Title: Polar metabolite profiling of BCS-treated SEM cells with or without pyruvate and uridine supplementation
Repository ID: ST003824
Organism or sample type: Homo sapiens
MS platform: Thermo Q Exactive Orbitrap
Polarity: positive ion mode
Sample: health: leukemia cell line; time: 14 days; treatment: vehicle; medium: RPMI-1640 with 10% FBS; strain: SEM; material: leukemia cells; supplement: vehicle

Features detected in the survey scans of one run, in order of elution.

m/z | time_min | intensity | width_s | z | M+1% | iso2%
255.118 | 8.37 | 2.4e5 | 12 | - | - | -
495.060 | 8.37 | 2.4e5 | 10 | - | - | -
389.054 | 8.37 | 2.3e5 | 9 | - | - | -
235.091 | 8.37 | 2.3e5 | 9 | - | - | -
207.061 | 8.37 | 2.3e5 | 12 | - | - | -
236.013 | 8.37 | 2.3e5 | 18 | - | - | -
270.147 | 8.37 | 2.2e5 | 22 | - | - | -
160.024 | 8.37 | 2.2e5 | 19 | - | - | -
289.040 | 8.37 | 1.9e5 | 12 | - | - | -
660.058 | 8.37 | 1.8e5 | 12 | - | - | -
130.061 | 8.37 | 1.7e5 | 13 | - | - | -
79.228 | 8.37 | 1.7e5 | 12 | - | - | -
554.051 | 8.37 | 1.7e5 | 9 | - | - | -
158.044 | 8.37 | 1.7e5 | 7 | - | - | -
178.034 | 8.37 | 1.7e5 | 22 | - | - | -
301.076 | 8.37 | 1.6e5 | 10 | - | - | -
180.050 | 8.37 | 1.5e5 | 6 | - | - | -
319.062 | 8.37 | 1.5e5 | 26 | - | - | -
241.059 | 8.37 | 1.5e5 | 15 | - | - | -
189.050 | 8.37 | 1.5e5 | 12 | - | - | -
274.066 | 8.37 | 1.5e5 | 19 | - | - | -
140.034 | 8.37 | 1.5e5 | 7 | - | - | -
147.076 | 8.37 | 1.4e5 | 10 | - | - | -
359.011 | 8.37 | 1.4e5 | 7 | - | - | -
552.057 | 8.37 | 1.4e5 | 13 | - | - | -
662.055 | 8.37 | 1.4e5 | 10 | - | - | -
79.007 | 8.37 | 1.4e5 | 7 | - | - | -
193.047 | 8.37 | 1.4e5 | 12 | - | - | -
245.112 | 8.37 | 1.4e5 | 15 | - | - | -
261.060 | 8.37 | 1.3e5 | 10 | - | - | -
172.024 | 8.37 | 1.3e5 | 7 | - | - | -
273.069 | 8.37 | 1.2e5 | 10 | - | - | -
270.117 | 8.37 | 1.2e5 | 15 | - | - | -
89.107 | 8.37 | 1.2e5 | 19 | - | - | -
132.029 | 8.37 | 1.2e5 | 9 | - | - | -
79.450 | 8.37 | 1.2e5 | 12 | - | - | -
215.016 | 8.37 | 1.2e5 | 6 | - | - | -
305.057 | 8.37 | 1.1e5 | 12 | - | - | -
126.018 | 8.37 | 1.0e5 | 9 | - | - | -
142.049 | 8.37 | 9.9e4 | 12 | - | - | -
656.064 | 8.37 | 9.8e4 | 10 | - | - | -
760.574 | 8.37 | 9.4e4 | 47 | - | - | -
327.077 | 8.37 | 9.2e4 | 30 | - | - | -
200.037 | 8.37 | 9.2e4 | 19 | - | - | -
452.042 | 8.37 | 9.2e4 | 10 | - | - | -
216.086 | 8.37 | 8.6e4 | 14 | - | - | -
119.034 | 8.37 | 8.5e4 | 10 | - | - | -
339.045 | 8.37 | 8.5e4 | 9 | - | - | -
238.091 | 8.37 | 8.2e4 | 15 | - | - | -
90.018 | 8.37 | 7.8e4 | 7 | - | - | -
505.047 | 8.37 | 7.8e4 | 10 | - | - | -
301.051 | 8.37 | 7.4e4 | 10 | - | - | -
154.086 | 8.37 | 7.3e4 | 22 | - | - | -
295.189 | 8.37 | 7.2e4 | 6 | - | - | -
172.060 | 8.37 | 6.5e4 | 25 | - | - | -
273.057 | 8.37 | 6.2e4 | 9 | - | - | -
193.133 | 8.37 | 5.3e4 | 72 | - | - | -
247.042 | 8.40 | 4.4e5 | 13 | - | - | -
122.084 | 8.40 | 4.1e5 | 9 | - | - | -
274.103 | 8.40 | 3.8e5 | 7 | - | - | -
182.081 | 8.40 | 3.8e5 | 6 | - | - | -
253.103 | 8.40 | 3.6e5 | 56 | - | - | -
278.086 | 8.40 | 3.3e5 | 9 | - | - | -
321.091 | 8.40 | 3.3e5 | 9 | - | - | -
246.000 | 8.40 | 3.2e5 | 57 | - | - | -
277.102 | 8.40 | 3.2e5 | 14 | - | - | -
185.092 | 8.40 | 3.1e5 | 6 | - | - | -
155.045 | 8.40 | 2.5e5 | 15 | - | - | -
263.086 | 8.40 | 2.4e5 | 4 | - | - | -
294.081 | 8.40 | 2.4e5 | 21 | - | - | -
145.099 | 8.40 | 2.2e5 | 7 | - | - | -
364.066 | 8.40 | 2.1e5 | 7 | - | - | -
296.096 | 8.40 | 1.9e5 | 12 | - | - | -
162.076 | 8.40 | 1.8e5 | 21 | - | - | -
159.185 | 8.40 | 1.8e5 | 162 | - | - | -
276.070 | 8.40 | 1.7e5 | 21 | - | - | -
118.050 | 8.40 | 1.7e5 | 12 | - | - | -
202.071 | 8.40 | 1.6e5 | 10 | - | - | -
217.081 | 8.40 | 1.6e5 | 13 | - | - | -
184.073 | 8.40 | 1.5e5 | 15 | - | - | -
100.039 | 8.40 | 1.5e5 | 9 | - | - | -
268.102 | 8.40 | 1.4e5 | 10 | - | - | -
295.112 | 8.40 | 1.4e5 | 39 | - | - | -
194.102 | 8.40 | 1.4e5 | 38 | - | - | -
85.028 | 8.40 | 1.4e5 | 10 | - | - | -
260.075 | 8.40 | 1.4e5 | 21 | - | - | -
234.096 | 8.40 | 1.4e5 | 12 | - | - | -
203.052 | 8.40 | 1.3e5 | 7 | - | - | -
168.068 | 8.40 | 1.3e5 | 19 | - | - | -
182.027 | 8.40 | 1.3e5 | 57 | - | - | -
406.129 | 8.40 | 1.3e5 | 13 | - | - | -
414.043 | 8.40 | 1.3e5 | 11 | - | - | -
316.062 | 8.40 | 1.2e5 | 13 | - | - | -
163.071 | 8.40 | 1.2e5 | 8 | - | - | -
206.066 | 8.40 | 1.2e5 | 27 | - | - | -
386.048 | 8.40 | 1.1e5 | 6 | - | - | -
213.087 | 8.40 | 1.1e5 | 8 | - | - | -
315.079 | 8.40 | 1.0e5 | 9 | - | - | -
262.091 | 8.40 | 1.0e5 | 10 | - | - | -
322.075 | 8.40 | 1.0e5 | 19 | - | - | -
143.045 | 8.40 | 9.9e4 | 21 | - | - | -
220.081 | 8.40 | 9.5e4 | 16 | - | - | -
131.045 | 8.40 | 9.4e4 | 16 | - | - | -
142.086 | 8.40 | 9.0e4 | 39 | - | - | -
213.094 | 8.40 | 9.0e4 | 13 | - | - | -
259.091 | 8.40 | 8.6e4 | 12 | - | - | -
175.071 | 8.40 | 8.6e4 | 11 | - | - | -
303.067 | 8.40 | 8.6e4 | 8 | - | - | -
313.174 | 8.40 | 7.9e4 | 27 | - | - | -
201.050 | 8.40 | 7.8e4 | 9 | - | - | -
123.080 | 8.40 | 7.6e4 | 78 | - | - | -
401.100 | 8.40 | 7.6e4 | 9 | - | - | -
155.070 | 8.40 | 7.4e4 | 42 | - | - | -
194.065 | 8.40 | 7.3e4 | 14 | - | - | -
409.075 | 8.42 | 5.5e5 | 11 | - | - | -
319.075 | 8.42 | 5.0e5 | 11 | - | - | -
415.026 | 8.42 | 4.0e5 | 11 | - | - | -
134.081 | 8.42 | 2.2e5 | 12 | - | - | -
432.053 | 8.42 | 1.5e5 | 38 | - | - | -
291.068 | 8.42 | 8.8e4 | 14 | - | - | -
236.149 | 8.42 | 8.6e4 | 15 | - | - | -
414.030 | 8.42 | 8.6e4 | 8 | - | - | -
117.113 | 8.42 | 8.5e4 | 12 | - | - | -
584.086 | 8.42 | 8.0e4 | 8 | - | - | -
362.064 | 8.42 | 8.0e4 | 9 | - | - | -
174.997 | 8.42 | 7.7e4 | 33 | - | - | -
192.086 | 8.45 | 2.2e5 | 12 | - | - | -
437.008 | 8.45 | 1.7e5 | 12 | - | - | -
196.073 | 8.45 | 1.7e5 | 27 | - | - | -
258.109 | 8.47 | 3.8e5 | 14 | - | - | -
146.081 | 8.47 | 1.1e5 | 21 | - | - | -
361.206 | 8.47 | 4.4e4 | 6 | - | - | -
788.607 | 8.47 | 4.3e4 | 17 | - | - | -
666.128 | 8.50 | 2.2e5 | 11 | 1 | 23 | -
261.120 | 8.50 | 5.0e4 | 9 | - | - | -
314.083 | 8.52 | 2.3e5 | 9 | - | - | -
185.128 | 8.52 | 9.4e4 | 21 | - | - | -
302.097 | 8.52 | 6.8e4 | 14 | - | - | -
247.139 | 8.55 | 2.3e5 | 12 | - | - | -
322.105 | 8.55 | 1.6e5 | 12 | - | - | -
123.988 | 8.55 | 1.4e5 | 14 | - | - | -
581.990 | 8.55 | 7.3e4 | 14 | - | - | -
141.999 | 8.57 | 4.6e5 | 14 | - | - | -
565.995 | 8.57 | 6.5e4 | 9 | - | - | -
346.122 | 8.57 | 5.6e4 | 9 | - | - | -
219.097 | 8.60 | 3.0e5 | 14 | - | - | -
191.102 | 8.60 | 1.5e5 | 9 | - | - | -
205.118 | 8.60 | 1.3e5 | 11 | - | - | -
185.963 | 8.60 | 8.6e4 | 14 | - | - | -
563.107 | 8.60 | 5.7e4 | 9 | - | - | -
293.084 | 8.60 | 5.4e4 | 12 | - | - | -
185.055 | 8.63 | 2.3e5 | 12 | - | - | -
311.107 | 8.63 | 2.1e5 | 14 | 1 | 23 | -
327.101 | 8.63 | 1.3e5 | 11 | - | - | -
164.066 | 8.63 | 1.1e5 | 29 | - | - | -
187.107 | 8.63 | 9.8e4 | 11 | - | - | -
329.117 | 8.63 | 5.5e4 | 9 | - | - | -
332.093 | 8.65 | 2.1e5 | 12 | - | - | -
225.048 | 8.65 | 1.5e5 | 11 | - | - | -
292.101 | 8.65 | 1.3e5 | 15 | - | - | -
367.091 | 8.65 | 9.8e4 | 30 | - | - | -
332.112 | 8.65 | 7.6e4 | 8 | - | - | -
581.006 | 8.65 | 5.5e4 | 8 | - | - | -
252.143 | 8.65 | 4.5e4 | 18 | - | - | -
261.241 | 8.65 | 4.3e4 | 15 | - | - | -
221.138 | 8.65 | 3.8e4 | 12 | - | - | -
310.112 | 8.68 | 3.4e5 | 12 | - | - | -
274.091 | 8.68 | 2.1e5 | 18 | - | - | -
124.072 | 8.68 | 1.8e5 | 11 | - | - | -
255.008 | 8.68 | 9.1e4 | 23 | - | - | -
158.117 | 8.68 | 6.0e4 | 20 | - | - | -
236.997 | 8.68 | 5.2e4 | 27 | - | - | -
185.164 | 8.68 | 4.7e4 | 18 | - | - | -
178.107 | 8.68 | 4.5e4 | 18 | - | - | -
198.185 | 8.68 | 4.4e4 | 24 | - | - | -
124.079 | 8.68 | 4.2e4 | 6 | - | - | -
121.062 | 8.68 | 4.0e4 | 8 | - | - | -
71.085 | 8.68 | 3.8e4 | 24 | - | - | -
132.059 | 8.70 | 2.6e5 | 6 | - | - | -
88.112 | 8.70 | 1.8e5 | 15 | - | - | -
196.063 | 8.70 | 1.7e5 | 11 | - | - | -
125.071 | 8.70 | 1.4e5 | 58 | - | - | -
582.985 | 8.70 | 1.3e5 | 17 | 1 | 33 | -
316.117 | 8.70 | 1.1e5 | 11 | - | - | -
179.037 | 8.70 | 6.7e4 | 7 | - | - | -
722.503 | 8.70 | 6.0e4 | 26 | - | - | -
647.453 | 8.70 | 5.5e4 | 29 | - | - | -
212.164 | 8.70 | 5.2e4 | 27 | - | - | -
240.107 | 8.70 | 4.8e4 | 18 | - | - | -
169.122 | 8.70 | 4.7e4 | 27 | - | - | -
168.138 | 8.70 | 4.3e4 | 21 | - | - | -
421.319 | 8.70 | 4.2e4 | 26 | - | - | -
127.050 | 8.70 | 4.1e4 | 20 | - | - | -
132.058 | 8.73 | 1.7e5 | 15 | - | - | -
401.211 | 8.73 | 8.9e4 | 17 | - | - | -
211.018 | 8.73 | 7.6e4 | 9 | - | - | -
290.268 | 8.73 | 6.9e4 | 30 | - | - | -
758.211 | 8.73 | 5.7e4 | 21 | - | - | -
277.199 | 8.73 | 5.7e4 | 18 | - | - | -
384.293 | 8.73 | 4.5e4 | 21 | - | - | -
